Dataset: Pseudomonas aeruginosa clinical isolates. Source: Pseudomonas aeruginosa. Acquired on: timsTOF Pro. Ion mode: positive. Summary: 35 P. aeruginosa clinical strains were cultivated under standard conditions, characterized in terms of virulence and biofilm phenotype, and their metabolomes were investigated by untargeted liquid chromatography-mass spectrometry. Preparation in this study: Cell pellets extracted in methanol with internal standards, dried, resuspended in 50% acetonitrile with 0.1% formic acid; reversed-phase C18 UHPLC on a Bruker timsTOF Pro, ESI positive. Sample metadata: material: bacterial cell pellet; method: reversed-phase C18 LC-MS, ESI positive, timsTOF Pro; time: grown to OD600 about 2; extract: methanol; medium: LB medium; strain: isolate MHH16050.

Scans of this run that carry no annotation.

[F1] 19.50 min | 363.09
89.56:5%,91.46:100%,132.89:9%,
147.13:7%,151.13:5%,157.09:5%,
157.95:5%,158.94:5%,158.95:17%,
184.94:4%,209.89:4%,226.70:13%,
288.95:6%,301.00:5%,301.98:3%,
361.38:8%,363.39:5%

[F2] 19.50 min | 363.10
89.55:11%,91.46:100%,91.98:6%,
92.45:10%,144.16:13%,151.13:12%,
156.95:11%,158.95:63%,186.96:9%,
225.70:5%,226.70:21%,291.06:9%,
298.98:11%

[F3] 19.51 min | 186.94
68.73:12%,77.64:6%,83.63:6%,
89.54:3%,90.53:4%,105.40:7%,
115.34:11%,118.32:5%,120.28:5%,
123.30:6%,129.14:6%,132.20:4%,
135.21:9%,144.15:7%,160.04:10%,
173.00:8%,186.70:2%,186.94:100%

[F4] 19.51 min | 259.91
93.53:4%,104.42:5%,104.43:6%,
115.33:13%,120.29:6%,128.23:4%,
132.23:5%,144.16:7%,145.97:7%,
146.12:60%,147.12:38%,148.71:3%,
162.02:4%,173.96:6%,174.97:17%,
186.92:6%,187.92:13%,190.92:4%,
259.91:100%

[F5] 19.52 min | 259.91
79.64:4%,97.53:4%,104.41:2%,
115.33:3%,118.32:3%,130.23:5%,
131.23:3%,132.24:3%,134.19:2%,
144.06:4%,144.15:5%,146.12:7%,
147.12:9%,148.12:2%,159.05:5%,
161.02:1%,164.08:3%,174.97:8%,
175.97:5%,180.77:3%,185.92:2%,
186.92:2%,187.92:5%,231.40:2%,
259.78:2%,259.91:100%

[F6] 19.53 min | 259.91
65.68:3%,78.64:3%,81.51:2%,
104.42:4%,118.32:5%,125.30:1%,
128.23:5%,129.23:2%,130.23:9%,
133.20:5%,146.12:36%,147.12:9%,
148.12:3%,155.08:2%,169.99:3%,
174.97:18%,175.80:2%,187.92:8%,
188.93:2%,231.39:4%,259.91:100%

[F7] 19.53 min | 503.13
95.53:7%,226.71:12%,231.84:5%,
289.96:3%,306.07:7%,308.09:7%,
346.31:6%,362.29:6%,370.47:4%,
409.81:4%,419.76:4%,469.57:7%,
503.13:100%,503.28:3%

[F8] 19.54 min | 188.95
63.75:5%,77.64:4%,86.52:5%,
91.53:11%,92.53:4%,93.51:5%,
97.53:3%,105.42:3%,107.43:3%,
115.33:8%,118.32:10%,122.19:5%,
125.30:4%,129.22:4%,130.23:5%,
131.22:4%,141.15:4%,143.15:9%,
143.16:3%,144.15:3%,145.16:4%,
146.14:4%,148.11:3%,168.01:3%,
169.01:11%,171.02:24%,171.17:3%,
171.96:5%,172.02:5%,188.95:100%,
189.00:3%,189.10:2%

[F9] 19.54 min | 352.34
59.79:12%,61.75:22%,79.60:11%,
81.51:8%,81.58:100%,81.64:12%,
85.58:10%,87.54:10%,91.46:14%,
95.48:19%,99.47:24%,103.44:10%,
123.26:9%,123.28:15%,129.25:11%,
131.25:13%,150.12:52%,156.95:16%,
165.07:16%,166.07:6%,172.00:8%,
179.99:9%,193.95:60%,202.95:6%,
203.88:10%,209.89:23%,218.79:8%,
223.90:9%,262.90:5%

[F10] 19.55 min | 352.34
71.68:8%,77.61:6%,81.51:20%,
81.58:100%,82.58:5%,87.60:7%,
91.46:18%,94.48:10%,97.47:7%,
99.47:7%,122.28:22%,123.26:13%,
124.26:6%,150.13:14%,156.95:7%,
158.95:6%,165.06:14%,166.06:7%,
173.01:4%,180.96:6%,185.03:3%,
191.94:4%,193.95:57%,194.92:5%,
209.89:5%,209.91:4%,216.69:3%,
226.75:4%,259.89:3%,317.07:7%

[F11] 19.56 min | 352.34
61.75:13%,81.51:23%,81.58:100%,
82.58:10%,83.49:5%,85.63:5%,
91.45:12%,94.48:16%,99.44:6%,
101.43:10%,109.38:7%,113.37:4%,
122.29:7%,123.29:5%,150.12:24%,
156.95:12%,158.95:6%,165.07:10%,
179.98:6%,183.00:5%,191.94:10%,
193.94:44%,194.95:5%,195.94:5%,
209.89:9%,236.74:5%,238.71:6%,
292.98:5%,295.10:6%

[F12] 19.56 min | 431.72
59.82:13%,91.46:100%,101.38:10%,
101.46:21%,109.42:7%,115.34:9%,
139.09:5%,154.99:7%,158.95:32%,
159.13:3%,159.87:3%,160.99:8%,
181.97:6%,226.70:58%,283.01:5%,
368.49:7%,373.41:5%,402.82:6%,
430.10:5%

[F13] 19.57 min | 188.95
55.84:3%,57.74:2%,57.84:3%,
63.65:3%,77.64:3%,91.53:8%,
97.49:4%,97.53:4%,103.43:3%,
104.42:4%,105.41:5%,111.43:3%,
115.33:3%,118.32:7%,119.32:3%,
120.33:2%,142.14:2%,143.15:8%,
144.15:11%,149.07:3%,154.08:1%,
168.01:2%,169.01:5%,170.02:2%,
171.02:36%,172.02:6%,188.95:100%

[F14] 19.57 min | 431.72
69.74:12%,75.62:14%,91.46:84%,
93.82:5%,158.95:50%,162.02:13%,
226.71:100%,226.88:10%,306.77:13%,
322.74:8%,338.18:12%,430.05:7%,
430.10:26%,432.07:9%,432.10:11%

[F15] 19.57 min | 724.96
55.84:7%,57.84:8%,69.74:8%,
79.64:7%,81.63:14%,83.63:27%,
85.63:8%,87.56:7%,91.46:17%,
111.43:6%,125.14:6%,132.24:7%,
133.23:17%,149.18:6%,151.01:7%,
158.95:7%,182.84:6%,185.85:7%,
224.69:11%,242.62:7%,242.66:8%,
266.01:8%,267.03:9%,282.06:8%,
311.14:12%,391.68:8%,490.41:6%,
550.00:6%,578.55:27%,579.58:24%,
580.61:100%,581.64:22%,582.67:38%,
583.69:9%,681.87:7%,722.97:7%

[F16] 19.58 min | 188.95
69.74:2%,83.64:4%,89.53:3%,
91.53:12%,93.51:3%,97.53:5%,
103.43:4%,104.33:5%,106.42:5%,
117.32:6%,117.34:4%,118.32:9%,
125.30:2%,129.22:4%,131.22:3%,
133.21:4%,143.15:3%,144.15:3%,
145.15:2%,154.08:3%,169.01:3%,
170.00:3%,171.02:30%,172.01:3%,
188.95:100%

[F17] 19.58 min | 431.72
59.82:12%,91.46:78%,101.46:14%,
134.24:9%,139.10:11%,149.07:13%,
158.95:100%,226.71:51%,226.79:6%,
290.97:8%,294.76:13%,372.42:7%,
391.67:6%,415.04:14%,430.11:8%,
432.06:8%

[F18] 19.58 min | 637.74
81.59:4%,91.46:31%,99.33:3%,
109.43:5%,150.12:5%,156.95:2%,
158.95:4%,165.07:7%,185.98:3%,
193.95:9%,209.89:4%,210.90:5%,
226.71:44%,228.70:2%,238.62:5%,
244.64:3%,269.98:4%,270.91:2%,
277.88:4%,292.74:7%,334.91:3%,
357.36:3%,363.09:4%,365.07:3%,
379.53:3%,476.69:3%,479.85:3%,
498.93:4%,500.81:3%,509.60:2%,
625.85:2%,637.74:100%

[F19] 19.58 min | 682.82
58.84:10%,81.51:5%,89.56:11%,
95.53:18%,126.26:6%,143.02:7%,
164.87:12%,165.07:12%,172.03:18%,
174.03:7%,184.85:10%,194.83:22%,
200.77:7%,216.69:6%,226.70:6%,
242.67:9%,244.63:10%,268.62:9%,
336.92:10%,339.30:7%,350.94:10%,
361.06:8%,367.02:8%,383.39:8%,
397.60:6%,405.79:5%,415.81:7%,
423.04:9%,426.94:9%,505.15:6%,
507.20:10%,508.22:11%,571.82:10%,
680.68:7%,682.78:6%,682.83:100%

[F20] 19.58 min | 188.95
67.74:3%,83.63:3%,86.58:5%,
86.62:4%,89.54:3%,90.53:4%,
91.51:4%,91.52:5%,97.53:3%,
103.42:3%,115.34:4%,117.32:5%,
118.32:10%,125.30:3%,128.23:6%,
130.21:5%,143.16:4%,144.16:8%,
145.16:4%,154.08:4%,155.07:4%,
155.11:2%,156.07:3%,169.01:4%,
170.01:2%,171.01:29%,172.01:6%,
173.00:5%,175.00:2%,188.85:2%,
188.95:100%,189.12:2%

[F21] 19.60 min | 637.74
57.81:9%,81.58:6%,81.64:8%,
91.46:30%,156.95:8%,158.08:9%,
158.95:10%,164.89:6%,165.07:6%,
170.88:4%,175.97:6%,193.95:14%,
206.93:5%,216.69:6%,224.71:6%,
225.70:5%,226.70:60%,292.74:12%,
296.06:5%,306.97:5%,310.75:5%,
313.16:6%,349.06:4%,352.34:6%,
371.07:7%,397.23:6%,397.61:6%,
435.22:4%,454.96:6%,495.02:11%,
547.71:4%,563.28:6%,595.28:7%,
614.67:6%,635.85:7%,637.74:100%

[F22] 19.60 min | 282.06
55.84:64%,57.84:59%,69.74:99%,
71.74:41%,81.64:44%,83.63:100%,
95.53:59%,97.49:44%,97.53:86%,
100.48:50%,109.43:35%,111.39:37%,
111.43:65%,114.38:91%,125.30:37%,
135.25:63%,149.17:36%,153.15:14%,
163.11:24%,167.09:11%,181.04:11%,
208.98:14%,225.97:15%,246.98:16%,
282.00:56%,282.06:16%

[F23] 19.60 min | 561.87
70.73:3%,73.68:2%,192.83:1%,
196.77:3%,206.83:1%,216.70:2%,
218.69:3%,224.82:2%,227.71:3%,
284.83:2%,298.98:2%,357.20:2%,
358.20:3%,445.31:2%,518.29:1%,
521.29:1%,532.54:2%,559.98:1%,
561.87:100%,562.17:4%,562.27:2%

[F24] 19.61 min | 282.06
55.84:24%,57.84:46%,69.74:67%,
71.74:31%,81.63:25%,83.63:100%,
85.63:27%,86.58:24%,97.49:31%,
97.53:81%,100.48:41%,111.39:21%,
111.43:36%,114.38:35%,121.34:51%,
128.29:28%,149.18:18%,151.18:7%,
153.15:7%,156.14:13%,163.11:20%,
167.09:12%,170.08:10%,177.06:13%,
181.04:8%,184.04:6%,191.02:8%,
198.00:5%,204.99:10%,211.98:7%,
225.97:8%,236.87:6%,246.99:5%,
265.00:18%,282.00:33%,282.06:15%

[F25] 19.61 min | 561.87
69.74:2%,73.68:3%,147.12:2%,
149.09:2%,164.89:2%,167.02:1%,
190.84:2%,207.82:1%,208.82:1%,
209.92:1%,225.80:2%,226.71:3%,
228.73:2%,278.89:1%,281.75:1%,
282.95:1%,294.76:1%,300.90:1%,
358.19:2%,359.20:1%,371.10:1%,
378.59:1%,387.71:1%,501.97:2%,
547.98:2%,560.07:2%,560.15:2%,
561.87:100%,562.16:1%,562.25:2%

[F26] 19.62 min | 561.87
70.73:1%,91.46:2%,129.13:1%,
147.12:1%,163.02:1%,184.85:1%,
193.95:1%,199.04:1%,203.79:1%,
224.81:2%,226.71:5%,250.73:1%,
262.81:1%,282.83:1%,283.83:1%,
288.71:1%,290.72:1%,292.74:1%,
299.91:1%,299.93:1%,305.01:1%,
308.00:1%,325.21:1%,355.02:1%,
357.18:1%,357.20:1%,517.31:1%,
534.01:1%,552.94:1%,559.98:1%,
561.63:1%,561.87:100%,562.24:1%

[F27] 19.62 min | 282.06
55.84:100%,57.84:73%,69.74:77%,
71.74:37%,81.63:44%,83.63:69%,
95.53:41%,97.49:26%,97.53:80%,
100.48:26%,106.42:52%,111.43:34%,
114.38:51%,121.34:51%,128.29:25%,
135.25:38%,156.14:25%,163.11:8%,
167.09:12%,167.12:9%,170.02:9%,
177.06:10%,183.04:12%,204.99:11%,
222.96:8%,246.98:14%,282.00:33%,
282.06:20%

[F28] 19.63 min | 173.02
55.84:4%,67.74:6%,68.73:4%,
77.64:14%,91.53:6%,95.49:4%,
104.42:6%,105.41:5%,106.42:6%,
109.43:7%,117.32:3%,120.32:4%,
136.20:5%,144.14:4%,156.08:4%,
173.02:100%

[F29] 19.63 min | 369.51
45.88:4%,57.84:5%,60.80:7%,
63.70:5%,73.68:31%,97.42:3%,
133.16:3%,158.03:4%,159.05:6%,
171.99:2%,174.04:4%,188.86:3%,
190.84:5%,206.78:5%,207.73:2%,
214.94:5%,261.89:3%,266.75:15%,
280.83:5%,369.47:3%,369.51:100%

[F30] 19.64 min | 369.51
73.68:19%,75.64:3%,97.42:7%,
151.10:4%,156.95:2%,178.85:3%,
222.70:2%,222.83:3%,248.73:4%,
250.71:2%,250.88:2%,256.74:2%,
265.41:5%,266.75:4%,280.83:2%,
284.80:2%,355.21:3%,369.51:100%

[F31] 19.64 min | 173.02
57.81:4%,67.74:10%,68.73:5%,
79.64:7%,88.58:7%,91.53:10%,
103.43:5%,105.40:6%,117.32:8%,
130.23:4%,131.22:3%,143.15:5%,
144.14:10%,144.15:18%,145.14:5%,
153.07:3%,155.12:5%,171.01:3%,
173.02:100%

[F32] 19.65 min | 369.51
73.68:14%,91.46:3%,97.35:2%,
97.42:3%,98.41:3%,98.45:3%,
99.40:2%,122.32:2%,137.18:2%,
147.12:4%,149.09:4%,159.06:2%,
159.07:2%,171.99:2%,175.94:3%,
180.97:2%,184.85:4%,190.84:3%,
206.82:1%,227.89:2%,232.84:2%,
248.67:2%,266.76:5%,284.80:2%,
354.32:2%,355.18:3%,369.31:1%,
369.47:2%,369.51:100%,369.54:7%

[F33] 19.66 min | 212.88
70.73:3%,71.26:2%,81.52:5%,
93.52:3%,95.53:6%,113.36:3%,
118.32:2%,125.27:5%,143.15:3%,
144.14:9%,153.06:3%,156.95:2%,
168.95:2%,169.01:26%,170.01:7%,
170.91:3%,171.02:5%,197.90:29%,
198.89:6%,212.88:100%

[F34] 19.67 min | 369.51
73.68:13%,83.50:3%,95.53:6%,
97.42:17%,107.30:3%,109.43:4%,
111.35:4%,123.30:6%,126.33:4%,
139.14:3%,156.95:9%,159.05:3%,
175.97:3%,178.97:3%,180.97:5%,
186.85:4%,187.92:4%,192.81:4%,
209.87:4%,209.89:4%,216.90:5%,
234.64:3%,266.75:8%,268.74:3%,
278.75:3%,280.83:3%,288.86:5%,
289.98:2%,310.81:3%,355.19:6%,
366.43:2%,369.51:100%,369.54:5%

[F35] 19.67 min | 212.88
72.72:9%,99.47:9%,114.38:11%,
116.33:8%,127.22:9%,142.15:12%,
144.14:16%,155.07:33%,156.06:14%,
160.06:8%,169.01:71%,169.18:5%,
170.01:30%,197.90:67%,198.90:7%,
212.88:100%,213.11:6%

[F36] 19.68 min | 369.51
73.68:4%,81.51:8%,91.46:7%,
97.42:7%,97.53:5%,98.41:6%,
99.40:4%,101.47:7%,108.30:7%,
122.33:8%,124.30:4%,168.00:7%,
171.03:5%,174.94:5%,176.88:7%,
180.96:5%,184.85:10%,201.92:6%,
209.88:4%,231.32:2%,231.84:5%,
232.09:3%,258.86:6%,266.76:4%,
298.89:4%,324.10:4%,353.31:4%,
369.29:2%,369.47:5%,369.51:100%,
369.59:4%

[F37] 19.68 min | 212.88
57.84:9%,81.51:12%,117.33:8%,
130.24:8%,142.15:10%,143.16:8%,
143.43:4%,144.16:10%,145.13:6%,
153.07:6%,167.00:15%,168.01:17%,
169.01:89%,169.89:8%,170.01:46%,
171.01:13%,197.90:30%,212.88:100%,
212.91:5%,213.24:6%

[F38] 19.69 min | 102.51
55.29:6%,58.83:11%,59.82:30%,
60.79:5%,72.73:4%,74.72:24%,
84.61:5%,91.62:2%,102.47:3%,
102.51:100%

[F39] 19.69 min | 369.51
73.68:24%,81.64:13%,97.35:10%,
115.35:8%,159.05:11%,168.02:6%,
169.95:6%,172.00:11%,172.06:13%,
175.96:11%,180.97:16%,226.71:10%,
329.12:7%,369.51:100%

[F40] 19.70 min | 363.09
89.56:11%,91.46:100%,133.23:7%,
158.95:16%,175.97:6%,226.71:17%,
232.87:4%,248.89:5%,250.79:5%,
305.03:5%,361.39:9%,363.43:3%
